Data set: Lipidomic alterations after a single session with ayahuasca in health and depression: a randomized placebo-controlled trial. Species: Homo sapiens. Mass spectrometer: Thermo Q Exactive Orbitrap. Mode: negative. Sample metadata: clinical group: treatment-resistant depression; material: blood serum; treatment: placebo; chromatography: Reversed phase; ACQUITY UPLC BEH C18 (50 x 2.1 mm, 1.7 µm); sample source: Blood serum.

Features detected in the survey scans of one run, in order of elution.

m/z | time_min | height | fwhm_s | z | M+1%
225.1499 | 0.06 | 6.1e4 | 7 | - | -
197.0819 | 0.08 | 6.6e4 | 19 | - | -
208.9446 | 0.09 | 2.0e5 | 4 | - | -
486.1363 | 0.09 | 7.6e4 | 9 | - | -
261.1342 | 0.09 | 6.9e4 | 4 | - | -
243.0874 | 0.10 | 6.5e4 | 13 | - | -
227.0926 | 0.12 | 8.7e4 | 14 | - | -
209.0143 | 0.13 | 8.9e4 | 15 | - | -
339.3266 | 0.14 | 1.2e5 | 6 | - | -
205.0354 | 0.14 | 9.1e4 | 4 | - | -
301.1653 | 0.14 | 7.0e4 | 10 | - | -
252.9148 | 0.15 | 3.4e5 | 6 | - | -
208.9451 | 0.15 | 2.2e5 | 15 | - | -
350.8991 | 0.15 | 1.0e5 | 13 | - | -
117.0557 | 0.15 | 9.3e4 | 12 | - | -
330.9012 | 0.15 | 6.4e4 | 4 | - | -
426.8794 | 0.17 | 3.5e5 | 8 | 1 | 19
340.9305 | 0.17 | 2.1e5 | 6 | - | -
163.0247 | 0.17 | 1.6e5 | 12 | - | -
191.0197 | 0.17 | 1.4e5 | 9 | - | -
174.9373 | 0.17 | 1.2e5 | 9 | - | -
504.8573 | 0.17 | 1.2e5 | 6 | - | -
262.9532 | 0.17 | 9.1e4 | 9 | - | -
311.2954 | 0.17 | 7.8e4 | 13 | - | -
579.5357 | 0.17 | 7.8e4 | 4 | - | -
197.1183 | 0.17 | 7.4e4 | 18 | - | -
163.0764 | 0.17 | 6.8e4 | 13 | - | -
272.9224 | 0.17 | 6.8e4 | 6 | - | -
169.0505 | 0.17 | 6.6e4 | 13 | - | -
131.0349 | 0.17 | 6.6e4 | 7 | - | -
216.9094 | 0.18 | 1.7e5 | 7 | - | -
202.9969 | 0.18 | 8.3e4 | 10 | - | -
215.1651 | 0.18 | 7.8e4 | 6 | - | -
253.1446 | 0.18 | 7.5e4 | 9 | - | -
389.1815 | 0.18 | 7.3e4 | 17 | - | -
500.1520 | 0.18 | 6.8e4 | 8 | - | -
418.9074 | 0.19 | 9.2e4 | 6 | - | -
125.8999 | 0.20 | 2.0e5 | 16 | - | -
127.8973 | 0.20 | 1.1e5 | 22 | - | -
412.8405 | 0.20 | 7.8e4 | 11 | - | -
235.0458 | 0.20 | 7.2e4 | 11 | - | -
283.1551 | 0.20 | 6.5e4 | 8 | - | -
223.7984 | 0.21 | 1.6e5 | 17 | - | -
273.0982 | 0.21 | 1.0e5 | 30 | - | -
312.9064 | 0.21 | 9.7e4 | 21 | - | -
172.9644 | 0.21 | 9.6e4 | 32 | - | -
147.9466 | 0.21 | 9.2e4 | 20 | - | -
377.0037 | 0.21 | 8.1e4 | 24 | - | -
226.9869 | 0.21 | 6.8e4 | 11 | - | -
214.8326 | 0.22 | 1.4e5 | 15 | - | -
225.7959 | 0.22 | 7.9e4 | 24 | - | -
172.9500 | 0.24 | 1.2e5 | 12 | - | -
111.0201 | 0.24 | 8.5e4 | 13 | - | -
208.8538 | 0.24 | 8.0e4 | 9 | - | -
233.0666 | 0.24 | 7.1e4 | 12 | - | -
361.1869 | 0.24 | 6.9e4 | 12 | - | -
208.9247 | 0.25 | 2.0e5 | 13 | - | -
334.8635 | 0.25 | 1.0e5 | 14 | - | -
276.9684 | 0.25 | 9.1e4 | 29 | - | -
286.8908 | 0.25 | 6.3e4 | 8 | - | -
286.8987 | 0.26 | 1.1e5 | 16 | - | -
213.1132 | 0.26 | 6.6e4 | 6 | - | -
450.8433 | 0.27 | 1.3e5 | 25 | - | -
532.8886 | 0.27 | 6.5e4 | 6 | - | -
275.1136 | 0.27 | 6.2e4 | 15 | - | -
286.7823 | 0.27 | 6.1e4 | 7 | - | -
125.9001 | 0.28 | 1.8e5 | 15 | - | -
221.8005 | 0.28 | 1.1e5 | 23 | - | -
172.9656 | 0.28 | 1.1e5 | 31 | - | -
232.9340 | 0.28 | 8.4e4 | 7 | - | -
312.7310 | 0.28 | 7.7e4 | 7 | - | -
364.9853 | 0.28 | 7.0e4 | 8 | - | -
215.1651 | 0.28 | 6.6e4 | 9 | - | -
212.8347 | 0.30 | 1.1e5 | 22 | - | -
413.8239 | 0.30 | 7.6e4 | 9 | - | -
523.8402 | 0.30 | 7.5e4 | 4 | - | -
484.9132 | 0.30 | 7.2e4 | 11 | - | -
197.0438 | 0.30 | 6.3e4 | 24 | - | -
369.8824 | 0.30 | 6.0e4 | 7 | - | -
572.8053 | 0.31 | 2.1e5 | 30 | - | -
415.2337 | 0.31 | 7.4e4 | 17 | - | -
388.8794 | 0.31 | 6.2e4 | 7 | - | -
331.1760 | 0.32 | 8.0e4 | 13 | - | -
502.8335 | 0.33 | 1.5e5 | 17 | 1 | 37
470.8281 | 0.33 | 8.8e4 | 29 | - | -
766.6905 | 0.33 | 7.6e4 | 17 | - | -
216.0087 | 0.35 | 8.5e4 | 10 | - | -
172.1061 | 0.35 | 7.9e4 | 6 | - | -
253.1445 | 0.35 | 7.6e4 | 5 | - | -
345.1555 | 0.35 | 7.0e4 | 18 | - | -
250.9352 | 0.35 | 6.9e4 | 6 | - | -
454.9813 | 0.35 | 6.7e4 | 7 | - | -
335.8960 | 0.36 | 3.2e5 | 18 | - | -
360.9484 | 0.36 | 1.2e5 | 22 | - | -
408.9330 | 0.36 | 1.1e5 | 18 | - | -
375.1660 | 0.36 | 7.8e4 | 12 | - | -
412.8245 | 0.37 | 2.1e5 | 25 | - | -
233.9783 | 0.37 | 1.6e5 | 35 | - | -
353.8568 | 0.37 | 9.6e4 | 12 | - | -
232.9126 | 0.37 | 9.1e4 | 6 | - | -
316.8860 | 0.37 | 8.1e4 | 20 | - | -
183.0047 | 0.37 | 7.9e4 | 12 | - | -
303.1450 | 0.37 | 7.1e4 | 6 | - | -
522.8407 | 0.38 | 2.4e5 | 18 | 1 | 35
490.8514 | 0.38 | 2.3e5 | 15 | 1 | 38
628.7463 | 0.38 | 2.2e5 | 26 | - | -
512.8385 | 0.38 | 1.6e5 | 28 | - | -
449.8457 | 0.38 | 1.5e5 | 22 | - | -
600.8187 | 0.38 | 1.0e5 | 17 | - | -
550.8597 | 0.38 | 8.5e4 | 22 | - | -
259.0822 | 0.38 | 7.3e4 | 4 | - | -
403.1970 | 0.39 | 6.2e4 | 12 | - | -
245.0667 | 0.39 | 6.1e4 | 4 | - | -
394.8634 | 0.41 | 1.4e5 | 14 | - | -
350.8725 | 0.41 | 9.0e4 | 15 | - | -
225.1131 | 0.41 | 6.5e4 | 64 | - | -
406.9361 | 0.42 | 2.4e5 | 23 | - | -
237.9503 | 0.42 | 2.0e5 | 20 | - | -
510.8100 | 0.42 | 1.9e5 | 25 | - | -
630.7437 | 0.42 | 1.3e5 | 27 | - | -
688.7130 | 0.42 | 1.3e5 | 19 | - | -
315.9351 | 0.42 | 1.2e5 | 13 | - | -
610.7896 | 0.42 | 1.0e5 | 23 | - | -
296.9200 | 0.42 | 9.9e4 | 7 | - | -
203.0233 | 0.42 | 8.7e4 | 21 | - | -
431.9912 | 0.42 | 8.1e4 | 5 | - | -
573.8051 | 0.42 | 6.6e4 | 20 | - | -
236.9531 | 0.43 | 2.9e5 | 19 | - | -
432.8323 | 0.43 | 1.9e5 | 23 | - | -
435.8608 | 0.44 | 1.3e5 | 21 | - | -
598.8208 | 0.44 | 1.2e5 | 20 | - | -
415.8706 | 0.44 | 7.7e4 | 18 | - | -
329.9585 | 0.45 | 1.3e5 | 27 | - | -
471.8825 | 0.45 | 1.3e5 | 14 | - | -
165.0407 | 0.45 | 1.1e5 | 30 | - | -
504.8303 | 0.45 | 9.4e4 | 18 | - | -
172.9515 | 0.45 | 9.3e4 | 9 | - | -
436.8586 | 0.45 | 9.2e4 | 26 | - | -
432.9879 | 0.45 | 9.1e4 | 24 | - | -
568.8284 | 0.45 | 7.9e4 | 15 | - | -
551.7684 | 0.47 | 1.3e5 | 25 | - | -
629.7459 | 0.47 | 1.2e5 | 25 | - | -
316.9254 | 0.47 | 1.1e5 | 26 | - | -
339.2903 | 0.47 | 9.0e4 | 18 | - | -
175.9542 | 0.47 | 7.3e4 | 20 | - | -
378.9408 | 0.47 | 6.9e4 | 16 | - | -
251.1483 | 0.47 | 6.4e4 | 25 | - | -
353.9489 | 0.47 | 6.1e4 | 17 | - | -
547.8630 | 0.48 | 2.2e5 | 11 | - | -
376.9441 | 0.48 | 1.9e5 | 14 | - | -
490.8012 | 0.48 | 1.2e5 | 22 | - | -
154.9951 | 0.48 | 6.6e4 | 17 | - | -
389.1818 | 0.48 | 6.2e4 | 51 | - | -
552.7664 | 0.49 | 1.0e5 | 22 | - | -
329.1607 | 0.49 | 7.5e4 | 31 | - | -
237.9575 | 0.49 | 7.2e4 | 17 | - | -
392.8510 | 0.49 | 6.9e4 | 15 | - | -
364.9854 | 0.49 | 6.8e4 | 3 | - | -
203.0926 | 0.49 | 6.1e4 | 7 | - | -
332.8839 | 0.50 | 1.1e5 | 26 | - | -
310.9566 | 0.50 | 7.2e4 | 26 | - | -
172.9500 | 0.52 | 1.1e5 | 26 | - | -
625.8403 | 0.52 | 7.8e4 | 11 | - | -
255.1239 | 0.52 | 7.0e4 | 17 | - | -
298.9661 | 0.52 | 6.6e4 | 23 | - | -
529.8520 | 0.53 | 9.3e4 | 12 | - | -
494.8283 | 0.54 | 1.1e5 | 25 | - | -
393.9041 | 0.55 | 3.8e5 | 15 | 1 | 20
188.8975 | 0.55 | 1.9e5 | 17 | - | -
452.8733 | 0.55 | 1.1e5 | 20 | - | -
230.9347 | 0.55 | 1.1e5 | 15 | - | -
451.8750 | 0.56 | 2.0e5 | 15 | - | -
375.8940 | 0.56 | 1.9e5 | 23 | - | -
190.8946 | 0.56 | 1.5e5 | 12 | - | -
433.9553 | 0.56 | 1.4e5 | 18 | - | -
458.0103 | 0.56 | 1.1e5 | 16 | - | -
376.8913 | 0.56 | 9.4e4 | 25 | - | -
183.0047 | 0.56 | 7.0e4 | 13 | - | -
818.5844 | 0.56 | 6.1e4 | 10 | - | -
385.9705 | 0.57 | 1.5e5 | 17 | - | -
513.8382 | 0.57 | 6.7e4 | 7 | - | -
403.1969 | 0.57 | 6.1e4 | 9 | - | -
307.9932 | 0.59 | 2.9e5 | 17 | 1 | 16
125.9001 | 0.60 | 1.4e5 | 16 | - | -
278.0007 | 0.61 | 4.0e5 | 17 | - | -
130.9922 | 0.61 | 1.9e5 | 11 | - | -
546.2592 | 0.61 | 1.3e5 | 12 | - | -
452.0724 | 0.61 | 8.9e4 | 18 | - | -
357.9747 | 0.61 | 8.1e4 | 10 | - | -
489.2478 | 0.61 | 6.4e4 | 11 | - | -
240.9452 | 0.62 | 6.3e4 | 10 | - | -
654.8080 | 0.64 | 8.9e4 | 20 | - | -
356.9768 | 0.65 | 1.1e5 | 15 | - | -
194.9399 | 0.65 | 7.8e4 | 16 | - | -
547.2609 | 0.65 | 6.1e4 | 4 | - | -
209.9690 | 0.69 | 3.0e5 | 11 | - | -
172.9510 | 0.69 | 1.0e5 | 9 | - | -
617.7370 | 0.69 | 8.8e4 | 6 | - | -
534.8206 | 0.69 | 8.0e4 | 19 | - | -
314.9824 | 0.69 | 7.5e4 | 11 | - | -
327.2541 | 0.69 | 6.1e4 | 7 | - | -
414.8869 | 0.70 | 2.4e5 | 10 | - | -
474.8538 | 0.70 | 1.4e5 | 15 | - | -
314.8733 | 0.70 | 9.4e4 | 25 | - | -
172.9517 | 0.70 | 7.8e4 | 3 | - | -
297.0079 | 0.70 | 7.8e4 | 9 | - | -
556.8565 | 0.70 | 6.4e4 | 7 | - | -
148.9702 | 0.71 | 1.1e5 | 6 | - | -
467.3131 | 0.71 | 8.1e4 | 5 | - | -
496.8900 | 0.71 | 6.4e4 | 7 | - | -
171.9811 | 0.72 | 3.3e5 | 2 | - | -
111.0200 | 0.72 | 6.4e4 | 14 | - | -
146.9083 | 0.73 | 1.1e5 | 4 | - | -
323.0212 | 0.73 | 8.7e4 | 3 | - | -
232.9144 | 0.73 | 8.5e4 | 10 | - | -
255.1239 | 0.73 | 7.8e4 | 4 | - | -
200.9863 | 0.75 | 3.4e5 | 4 | - | -
230.0127 | 0.75 | 3.3e5 | 4 | - | -
226.0180 | 0.75 | 2.9e5 | 4 | - | -
126.9051 | 0.75 | 2.8e5 | 4 | - | -
167.8367 | 0.75 | 2.4e5 | 4 | - | -
254.8822 | 0.75 | 2.4e5 | 3 | - | -
252.8842 | 0.75 | 2.1e5 | 3 | - | -
140.9865 | 0.75 | 2.0e5 | 5 | - | -
132.9543 | 0.75 | 1.9e5 | 3 | - | -
136.8631 | 0.75 | 1.8e5 | 6 | - | -
455.1383 | 0.75 | 1.4e5 | 4 | - | -
115.0037 | 0.75 | 1.3e5 | 4 | - | -
181.0005 | 0.75 | 1.2e5 | 4 | - | -
165.0053 | 0.75 | 1.1e5 | 5 | - | -
135.8948 | 0.75 | 1.1e5 | 3 | - | -
194.9556 | 0.75 | 1.0e5 | 4 | - | -
192.9467 | 0.75 | 8.9e4 | 4 | - | -
357.0072 | 0.75 | 6.6e4 | 4 | - | -
301.1656 | 0.75 | 6.2e4 | 5 | - | -
130.9573 | 0.76 | 4.1e5 | 4 | - | -
176.9007 | 0.76 | 4.1e5 | 4 | - | -
192.9585 | 0.76 | 3.7e5 | 4 | - | -
268.8010 | 0.76 | 3.4e5 | 3 | - | -
236.8562 | 0.76 | 3.2e5 | 4 | - | -
216.9093 | 0.76 | 3.0e5 | 4 | - | -
307.0822 | 0.76 | 2.8e5 | 4 | - | -
188.0353 | 0.76 | 2.7e5 | 4 | - | -
292.8180 | 0.76 | 2.7e5 | 3 | - | -
260.8734 | 0.76 | 2.6e5 | 4 | - | -
156.9158 | 0.76 | 2.5e5 | 3 | - | -
136.8917 | 0.76 | 2.5e5 | 3 | - | -
150.8866 | 0.76 | 2.3e5 | 3 | - | -
169.8339 | 0.76 | 2.3e5 | 4 | - | -
294.8148 | 0.76 | 2.1e5 | 3 | - | -
270.7981 | 0.76 | 2.0e5 | 3 | - | -
425.0533 | 0.76 | 2.0e5 | 5 | - | -
266.8040 | 0.76 | 1.8e5 | 3 | - | -
173.0455 | 0.76 | 1.8e5 | 5 | - | -
318.8319 | 0.76 | 1.7e5 | 3 | - | -
194.9277 | 0.76 | 1.7e5 | 4 | - | -
352.7731 | 0.76 | 1.6e5 | 3 | - | -
188.0065 | 0.76 | 1.6e5 | 4 | - | -
257.1031 | 0.76 | 1.5e5 | 7 | - | -
212.8772 | 0.76 | 1.4e5 | 3 | - | -
245.1029 | 0.76 | 1.4e5 | 6 | - | -
202.9969 | 0.76 | 1.4e5 | 4 | - | -
238.8912 | 0.76 | 1.4e5 | 3 | - | -
107.0497 | 0.76 | 1.4e5 | 4 | - | -
468.6908 | 0.76 | 1.3e5 | 3 | - | -
243.0873 | 0.76 | 1.3e5 | 4 | - | -
178.8978 | 0.76 | 1.2e5 | 4 | - | -
279.9181 | 0.76 | 1.2e5 | 6 | - | -
350.7766 | 0.76 | 1.1e5 | 4 | - | -
189.0404 | 0.76 | 1.1e5 | 4 | - | -
410.7322 | 0.76 | 1.1e5 | 3 | - | -
376.7903 | 0.76 | 1.1e5 | 3 | - | -
133.0142 | 0.76 | 1.0e5 | 4 | - | -
427.0503 | 0.76 | 9.4e4 | 5 | - | -
259.0282 | 0.76 | 9.2e4 | 4 | - | -
219.0873 | 0.76 | 7.8e4 | 4 | - | -
256.9195 | 0.77 | 3.2e5 | 4 | - | -
131.0350 | 0.77 | 3.1e5 | 4 | - | -
165.0193 | 0.77 | 2.7e5 | 5 | - | -
239.0921 | 0.77 | 2.4e5 | 4 | - | -
255.0875 | 0.77 | 2.4e5 | 4 | - | -
152.8837 | 0.77 | 1.8e5 | 3 | - | -
178.0510 | 0.77 | 1.5e5 | 3 | - | -
290.8834 | 0.77 | 1.3e5 | 8 | - | -
227.0925 | 0.77 | 1.2e5 | 11 | - | -
326.7597 | 0.77 | 1.2e5 | 3 | - | -
274.8969 | 0.77 | 9.2e4 | 6 | - | -
273.0981 | 0.77 | 8.7e4 | 3 | - | -
345.1554 | 0.77 | 7.4e4 | 33 | - | -
289.1294 | 0.77 | 7.2e4 | 13 | - | -
153.0922 | 0.77 | 7.1e4 | 20 | - | -
137.0609 | 0.77 | 6.6e4 | 11 | - | -
287.1137 | 0.77 | 6.1e4 | 5 | - | -
141.0110 | 0.78 | 3.5e5 | 10 | - | -
128.0354 | 0.78 | 3.1e5 | 4 | - | -
336.8934 | 0.78 | 2.5e5 | 5 | - | -
367.1586 | 0.78 | 2.4e5 | 3 | - | -
369.1741 | 0.78 | 1.9e5 | 5 | - | -
258.9037 | 0.78 | 1.6e5 | 5 | - | -
171.0663 | 0.78 | 1.6e5 | 4 | - | -
269.9009 | 0.78 | 1.5e5 | 7 | - | -
445.2080 | 0.78 | 1.4e5 | 6 | - | -
141.0093 | 0.78 | 1.4e5 | 42 | - | -
230.9165 | 0.78 | 1.4e5 | 7 | - | -
198.9756 | 0.78 | 1.3e5 | 6 | - | -
229.1079 | 0.78 | 1.2e5 | 7 | - | -
187.0611 | 0.78 | 1.1e5 | 9 | - | -
182.0321 | 0.78 | 1.0e5 | 6 | - | -
301.1292 | 0.78 | 9.6e4 | 6 | - | -
312.9198 | 0.78 | 8.3e4 | 7 | - | -
575.2710 | 0.78 | 7.6e4 | 4 | - | -
189.0770 | 0.78 | 7.3e4 | 4 | - | -
432.9878 | 0.78 | 6.5e4 | 4 | - | -
290.1692 | 0.78 | 6.0e4 | 7 | - | -
348.8754 | 0.80 | 4.0e5 | 4 | - | -
282.9482 | 0.80 | 3.0e5 | 5 | - | -
330.9558 | 0.80 | 2.8e5 | 4 | - | -
315.1451 | 0.80 | 2.7e5 | 5 | - | -
508.8130 | 0.80 | 2.1e5 | 2 | - | -
380.0326 | 0.80 | 2.1e5 | 15 | - | -
406.9362 | 0.80 | 1.4e5 | 4 | - | -
519.2400 | 0.80 | 1.3e5 | 5 | - | -
181.0506 | 0.80 | 1.2e5 | 4 | - | -
350.8501 | 0.80 | 1.1e5 | 8 | - | -
267.1239 | 0.80 | 1.1e5 | 5 | - | -
142.9098 | 0.80 | 1.1e5 | 12 | - | -
372.8861 | 0.80 | 1.0e5 | 9 | - | -
145.0870 | 0.80 | 9.5e4 | 45 | - | -
362.9817 | 0.80 | 7.9e4 | 14 | - | -
127.0765 | 0.80 | 6.9e4 | 45 | - | -
140.9129 | 0.81 | 1.5e5 | 12 | - | -
125.9002 | 0.81 | 1.5e5 | 4 | - | -
167.0713 | 0.81 | 7.1e4 | 18 | - | -
185.0819 | 0.82 | 3.5e5 | 7 | - | -
140.9714 | 0.82 | 2.0e5 | 8 | - | -
131.0713 | 0.82 | 1.5e5 | 8 | - | -
203.0926 | 0.82 | 1.1e5 | 11 | - | -
146.9592 | 0.82 | 9.5e4 | 7 | - | -
149.0607 | 0.83 | 1.1e5 | 22 | - | -
246.9943 | 0.83 | 9.6e4 | 19 | - | -
382.9153 | 0.83 | 7.2e4 | 7 | - | -
172.1061 | 0.83 | 6.2e4 | 13 | - | -
141.0610 | 0.85 | 2.2e5 | 12 | - | -
418.9672 | 0.85 | 2.0e5 | 26 | - | -
500.9160 | 0.85 | 1.3e5 | 15 | - | -
144.0275 | 0.85 | 1.2e5 | 5 | - | -
181.0095 | 0.85 | 1.2e5 | 25 | - | -
213.1133 | 0.85 | 6.9e4 | 23 | - | -
498.2894 | 0.85 | 6.7e4 | 4 | - | -
146.0459 | 0.86 | 2.5e5 | 6 | - | -
358.9454 | 0.86 | 2.4e5 | 30 | - | -
311.1402 | 0.86 | 2.4e5 | 6 | 1 | 24
440.9491 | 0.86 | 1.3e5 | 18 | - | -
309.1712 | 0.86 | 9.3e4 | 5 | - | -
257.0519 | 0.86 | 7.3e4 | 31 | - | -
103.0401 | 0.86 | 6.2e4 | 6 | - | -
209.0043 | 0.87 | 1.8e5 | 38 | - | -
242.1762 | 0.87 | 1.6e5 | 14 | - | -
469.0291 | 0.87 | 1.3e5 | 25 | - | -
117.0558 | 0.87 | 1.1e5 | 18 | - | -
159.1026 | 0.87 | 1.1e5 | 11 | - | -
229.1444 | 0.87 | 8.6e4 | 21 | - | -
253.1443 | 0.87 | 7.5e4 | 38 | - | -
269.1314 | 0.88 | 3.9e5 | 4 | 1 | 17
375.1787 | 0.88 | 3.2e5 | 4 | 1 | 21
236.1054 | 0.88 | 2.8e5 | 5 | - | -
221.1546 | 0.88 | 1.7e5 | 5 | - | -
125.8999 | 0.88 | 1.1e5 | 5 | - | -
378.1533 | 0.88 | 1.0e5 | 4 | - | -
146.9829 | 0.88 | 1.0e5 | 4 | - | -
220.1464 | 0.88 | 9.3e4 | 4 | - | -
263.1403 | 0.88 | 8.2e4 | 4 | - | -
419.9131 | 0.88 | 7.5e4 | 11 | - | -
277.1557 | 0.88 | 6.6e4 | 6 | - | -
464.3010 | 0.88 | 6.6e4 | 6 | - | -
415.2335 | 0.88 | 6.3e4 | 10 | - | -
239.1289 | 0.89 | 2.6e5 | 7 | - | -
306.0265 | 0.89 | 1.8e5 | 19 | - | -
263.0127 | 0.89 | 1.1e5 | 7 | - | -
449.1498 | 0.89 | 8.2e4 | 4 | - | -
452.8721 | 0.89 | 6.4e4 | 30 | - | -
311.2229 | 0.89 | 6.2e4 | 11 | - | -
249.1496 | 0.89 | 6.0e4 | 12 | - | -
448.3068 | 0.91 | 2.5e5 | 6 | 1 | 40
174.0019 | 0.91 | 1.7e5 | 10 | - | -
243.1713 | 0.91 | 1.3e5 | 5 | - | -
397.9309 | 0.91 | 1.2e5 | 10 | - | -
654.8084 | 0.91 | 1.1e5 | 11 | - | -
534.8203 | 0.91 | 1.1e5 | 27 | - | -
195.1390 | 0.91 | 9.6e4 | 7 | - | -
172.9658 | 0.91 | 8.5e4 | 4 | - | -
262.9897 | 0.91 | 7.5e4 | 8 | - | -
382.9413 | 0.91 | 7.2e4 | 16 | - | -
116.0798 | 0.91 | 7.1e4 | 7 | - | -
616.8232 | 0.91 | 6.7e4 | 23 | - | -
398.9274 | 0.91 | 6.5e4 | 38 | - | -
456.8432 | 0.91 | 6.3e4 | 32 | - | -
474.8538 | 0.92 | 2.3e5 | 67 | 1 | 31
496.8901 | 0.92 | 1.5e5 | 33 | - | -
151.0260 | 0.92 | 1.4e5 | 5 | - | -
